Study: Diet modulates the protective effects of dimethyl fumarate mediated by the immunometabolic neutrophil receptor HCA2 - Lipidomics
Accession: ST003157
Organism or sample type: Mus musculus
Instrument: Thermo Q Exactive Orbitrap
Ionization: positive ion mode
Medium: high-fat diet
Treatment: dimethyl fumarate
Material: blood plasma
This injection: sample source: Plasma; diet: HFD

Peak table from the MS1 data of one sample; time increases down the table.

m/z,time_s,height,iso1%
1321.314,162,5.1e6,111
520.401,162,2.7e6,-
1063.156,162,2.2e6,-
1050.654,162,1.9e6,-
974.600,165,9.9e6,-
558.292,165,8.1e6,28
997.620,165,4.4e6,-
869.542,165,2.6e6,-
854.867,165,1.8e6,-
993.623,168,1.3e6,-
508.337,171,6.5e6,-
778.741,171,1.7e6,-
903.814,171,1.6e6,-
788.996,171,1.5e6,-
920.243,171,1.2e6,-
822.014,171,1.2e6,-
822.767,171,1.1e6,-
711.950,173,3.3e6,106
756.227,173,3.3e6,77
778.490,173,2.7e6,70
822.265,173,2.3e6,-
811.259,173,1.7e6,100
528.340,173,1.7e6,-
844.529,173,1.5e6,-
905.569,173,1.5e6,-
688.778,173,1.4e6,-
978.608,173,1.2e6,-
592.333,176,9.9e6,-
400.339,176,6.8e6,-
534.292,176,5.0e6,-
1139.695,176,4.1e6,59
972.607,176,3.8e6,144
552.341,176,3.4e6,-
789.497,176,2.7e6,63
1031.640,176,2.6e6,-
959.609,176,2.5e6,93
789.246,176,2.5e6,97
1001.957,176,2.2e6,130
755.975,176,2.1e6,-
1016.967,176,2.0e6,-
811.009,176,1.8e6,-
1051.156,176,1.8e6,124
533.260,176,1.8e6,-
629.742,176,1.8e6,119
659.093,176,1.6e6,-
1031.977,176,1.6e6,-
767.987,176,1.5e6,130
833.272,176,1.3e6,-
844.278,176,1.2e6,-
948.921,176,1.1e6,-
876.218,176,1.0e6,-
718.129,176,9.3e5,-
963.597,176,9.0e5,-
899.230,179,9.5e6,146
811.512,179,7.6e6,34
928.581,179,7.2e6,136
943.256,179,6.0e6,189
826.522,179,5.6e6,-
856.545,179,5.0e6,41
745.220,179,4.9e6,48
957.932,179,4.9e6,156
734.213,179,4.9e6,43
871.221,179,4.7e6,-
744.969,179,4.7e6,80
723.459,179,4.5e6,-
723.208,179,3.9e6,50
756.478,179,3.7e6,46
701.194,179,3.7e6,-
767.233,179,3.6e6,67
712.201,179,3.5e6,40
778.239,179,3.4e6,37
856.881,179,3.2e6,-
913.584,179,3.2e6,-
733.963,179,3.1e6,105
766.984,179,3.0e6,136
722.956,179,2.9e6,58
700.943,179,2.9e6,101
800.253,179,2.8e6,38
800.504,179,2.8e6,-
812.181,179,2.7e6,96
987.282,179,2.7e6,170
1081.634,179,2.5e6,-
935.595,179,2.4e6,-
690.188,179,2.3e6,-
825.533,179,2.3e6,109
1091.690,179,2.1e6,56
908.567,179,2.1e6,-
644.418,179,2.1e6,58
834.856,179,1.8e6,99
988.958,179,1.7e6,-
861.543,179,1.6e6,78
914.086,179,1.5e6,-
745.722,179,1.5e6,-
805.503,179,1.4e6,-
674.102,179,1.4e6,-
863.321,179,9.9e5,-
913.906,182,9.3e6,131
855.204,182,7.8e6,162
840.529,182,7.0e6,140
891.571,182,3.8e6,77
796.503,182,3.6e6,53
679.181,182,2.4e6,43
679.432,182,2.2e6,-
847.544,182,2.1e6,100
668.175,182,2.0e6,-
1296.307,182,1.9e6,-
767.152,182,1.9e6,214
689.936,182,1.8e6,58
1384.357,182,1.7e6,-
1318.317,182,1.6e6,113
849.530,182,1.5e6,161
765.983,182,1.3e6,118
884.555,185,1.1e7,111
459.245,185,1.0e7,24
869.880,185,9.5e6,157
426.355,185,9.1e6,26
1029.622,185,7.3e6,66
1014.150,185,5.5e6,37
841.533,185,4.9e6,93
826.858,185,3.6e6,81
869.559,185,3.4e6,88
959.272,185,3.2e6,-
767.821,185,2.1e6,-
752.811,185,1.9e6,-
878.882,185,1.8e6,152
893.556,185,1.8e6,-
864.204,185,1.7e6,205
1252.780,185,1.6e6,-
535.296,185,1.4e6,-
1296.805,185,1.4e6,-
419.253,185,1.4e6,-
791.496,185,1.4e6,-
803.519,185,1.3e6,137
1004.154,185,1.2e6,-
841.337,185,1.1e6,-
1261.314,189,9.4e6,176
841.197,189,7.6e6,34
856.208,189,4.6e6,44
871.891,189,4.0e6,-
797.172,189,3.6e6,-
1208.252,189,2.6e6,-
313.271,189,2.2e6,-
1229.763,189,1.5e6,92
846.534,189,1.1e6,-
1207.750,189,1.1e6,-
989.632,189,8.9e5,-
1534.993,192,9.9e6,92
1068.696,192,7.2e6,35
825.853,192,5.8e6,136
1274.825,192,5.4e6,48
811.178,192,5.3e6,-
811.846,192,3.9e6,55
1023.720,192,3.8e6,-
1513.009,192,3.8e6,-
1542.041,192,3.5e6,-
1026.657,192,3.1e6,-
1252.277,192,2.5e6,-
1164.226,192,2.4e6,-
805.838,192,2.3e6,-
1120.199,192,2.0e6,-
820.514,192,2.0e6,106
1141.709,192,1.9e6,71
827.866,192,1.8e6,-
1186.240,192,1.6e6,105
790.828,192,1.6e6,-
776.156,192,1.3e6,88
813.190,192,1.3e6,-
454.290,195,9.4e6,-
1561.009,195,7.9e6,79
796.837,195,5.7e6,-
511.386,195,5.0e6,-
1093.713,195,4.5e6,-
1055.636,195,2.9e6,-
1058.790,195,2.8e6,-
781.828,195,2.3e6,176
975.637,195,1.5e6,-
752.476,195,1.3e6,-
1098.188,195,1.2e6,-
768.156,195,1.0e6,-
551.378,198,6.0e6,26
1069.190,198,2.8e6,89
1052.671,198,1.7e6,-
1133.667,198,1.7e6,-
492.305,198,1.7e6,-
792.514,198,1.4e6,-
1115.695,198,9.2e5,-
485.261,201,9.7e6,30
487.350,201,7.4e6,27
1002.645,201,5.2e6,88
733.142,201,5.0e6,120
560.308,201,5.0e6,-
747.817,201,3.8e6,92
762.493,201,3.2e6,104
777.168,201,2.3e6,102
651.093,201,2.1e6,-
1090.693,201,1.6e6,112
945.610,201,1.6e6,-
665.769,201,1.3e6,65
636.419,201,1.3e6,88
1030.678,201,1.0e6,-
339.287,201,9.1e5,-
946.113,201,9.0e5,-
1055.687,201,6.0e5,-
703.792,204,7.6e6,104
480.306,204,7.0e6,23
718.467,204,6.7e6,108
1024.659,204,2.6e6,111
1053.676,204,2.5e6,-
1031.698,204,2.1e6,54
923.599,204,1.5e6,-
892.536,204,1.5e6,90
1046.665,204,1.4e6,183
309.277,204,1.3e6,-
902.087,204,1.3e6,-
651.428,204,1.1e6,-
607.402,204,8.2e5,-
689.116,207,8.9e6,112
980.632,207,5.5e6,100
848.510,207,2.4e6,108
817.984,207,1.9e6,104
870.524,207,1.9e6,82
858.061,207,1.8e6,65
839.997,207,1.7e6,103
879.572,207,1.7e6,113
862.010,207,1.3e6,89
914.549,207,1.2e6,126
622.078,207,9.5e5,-
884.023,207,8.6e5,-
950.105,207,8.5e5,94
809.472,207,3.3e5,-
936.606,210,1.1e7,97
480.343,210,1.1e7,26
958.619,210,7.3e6,103
570.351,210,7.3e6,29
826.497,210,2.3e6,87
804.485,210,2.2e6,101
795.971,210,2.0e6,67
773.958,210,2.0e6,64
835.547,210,1.7e6,105
813.533,210,1.6e6,103
884.067,210,1.6e6,61
782.471,210,1.5e6,95
906.080,210,1.3e6,99
511.277,210,1.1e6,-
928.093,210,1.1e6,-
542.319,210,1.0e6,-
502.324,210,9.7e5,-
610.399,210,6.8e5,-
592.727,210,6.3e5,-
784.574,210,4.6e5,-
912.578,210,4.5e5,88
625.074,210,4.3e5,-
765.446,210,4.2e5,-
578.051,210,4.2e5,-
1370.805,210,3.2e5,-
615.740,212,1.1e7,96
601.065,212,7.5e6,89
840.041,212,2.2e6,60
679.415,212,2.2e6,43
598.384,212,2.0e6,36
862.054,212,1.9e6,105
791.521,212,1.4e6,65
751.945,212,1.0e6,74
760.459,212,1.0e6,64
729.932,212,4.8e5,-
1326.778,212,4.5e5,-
872.626,212,4.4e5,-
595.389,212,3.7e5,-
586.389,215,4.1e6,101
818.028,215,2.4e6,96
445.267,215,2.0e6,-
796.015,215,2.0e6,87
571.714,215,1.8e6,110
769.507,215,6.1e5,124
841.543,215,5.7e5,-
1282.754,215,5.4e5,68
1137.520,215,4.9e5,82
787.502,215,3.9e5,-
890.565,215,3.6e5,116
868.552,215,3.5e5,-
725.983,215,2.7e5,-
782.516,218,9.3e6,86
473.262,218,4.4e6,21
1125.521,218,2.5e6,59
492.343,218,1.9e6,34
774.002,218,1.7e6,90
548.310,218,1.6e6,-
438.296,218,1.1e6,-
1097.526,218,1.0e6,63
1238.727,218,6.7e5,57
557.039,218,5.8e5,96
1111.506,218,5.7e5,71
600.323,218,5.7e5,-
877.337,218,3.4e5,-
824.525,218,2.6e5,-
760.503,221,5.7e6,88
676.232,221,4.0e6,39
738.490,221,3.6e6,81
614.179,221,1.8e6,44
751.989,221,1.0e6,103
657.201,221,8.7e5,38
684.162,221,7.6e5,44
1231.341,221,6.8e5,77
632.169,221,6.1e5,48
729.976,221,6.0e5,82
1194.701,221,5.8e5,58
1148.507,221,5.7e5,-
698.214,221,5.5e5,38
1247.337,221,4.2e5,87
656.167,221,3.8e5,-
1062.624,221,3.6e5,-
703.471,221,2.8e5,-
728.125,221,2.5e5,-
785.496,221,2.4e5,-
526.429,221,2.0e5,-
536.369,223,6.6e6,29
530.356,223,3.9e6,32
716.477,223,1.9e6,83
471.283,223,1.3e6,-
558.351,223,1.2e6,32
694.464,223,1.1e6,78
556.395,223,1.0e6,-
1150.675,223,6.8e5,54
1124.545,223,5.8e5,-
1106.649,223,5.7e5,-
706.144,223,3.7e5,-
631.161,223,3.4e5,-
674.236,223,2.3e5,-
647.447,223,1.9e5,-
554.174,226,6.3e6,52
371.100,226,5.8e6,-
355.069,226,2.7e6,29
583.322,226,2.4e6,-
601.333,226,2.1e6,-
623.314,226,1.7e6,-
645.297,226,1.3e6,-
373.096,226,9.6e5,-
672.451,226,5.4e5,74
900.239,226,4.1e5,-
389.971,226,2.6e5,-
499.278,226,2.6e5,-
574.385,229,1.1e6,48
870.888,229,5.2e5,79
885.898,229,4.4e5,-
299.257,229,4.1e5,-
583.417,229,4.0e5,-
915.249,229,2.8e5,-
1139.538,231,8.6e6,71
650.437,231,4.2e6,35
428.372,231,4.0e6,-
1161.520,231,3.7e6,-
855.878,231,4.5e5,-
826.863,231,4.3e5,-
600.400,234,5.1e6,-
1041.682,234,2.2e6,49
1137.701,237,9.3e6,63
808.031,237,4.5e6,83
1103.706,237,3.5e6,122
1138.203,237,1.4e6,-
842.528,237,1.2e6,-
1098.690,237,1.2e6,99
1112.201,237,1.0e6,-
1019.701,238,3.2e6,53
1661.067,238,2.3e6,108
1044.705,238,1.5e6,73
1399.882,238,9.4e5,92
1360.871,238,8.8e5,-
1253.707,238,7.4e5,-
608.322,238,5.8e5,-
267.425,238,5.0e5,-
2116.435,240,8.9e6,127
1085.687,240,7.5e6,66
1328.886,240,5.1e6,-
1365.391,240,4.5e6,155
1627.569,240,3.9e6,100
1058.721,240,3.7e6,135
261.929,240,2.8e6,-
1597.094,240,2.5e6,-
341.303,240,2.4e6,23
1067.206,240,1.7e6,80
1328.387,240,1.7e6,-
1374.386,240,1.7e6,-
262.180,240,1.5e6,-
447.285,240,1.5e6,-
956.649,240,1.5e6,-
869.372,240,1.2e6,-
524.686,240,1.1e6,-
1100.697,240,9.6e5,-
1095.729,243,5.1e6,54
540.329,243,1.6e6,-
524.282,243,1.6e6,-
524.050,243,1.0e6,-
1005.682,246,4.7e6,62
1027.668,246,2.9e6,59
1083.727,246,1.3e6,-
720.459,246,9.7e5,-
622.407,246,9.1e5,-
282.278,246,8.6e5,-
572.367,249,1.0e7,30
614.340,249,5.7e6,27
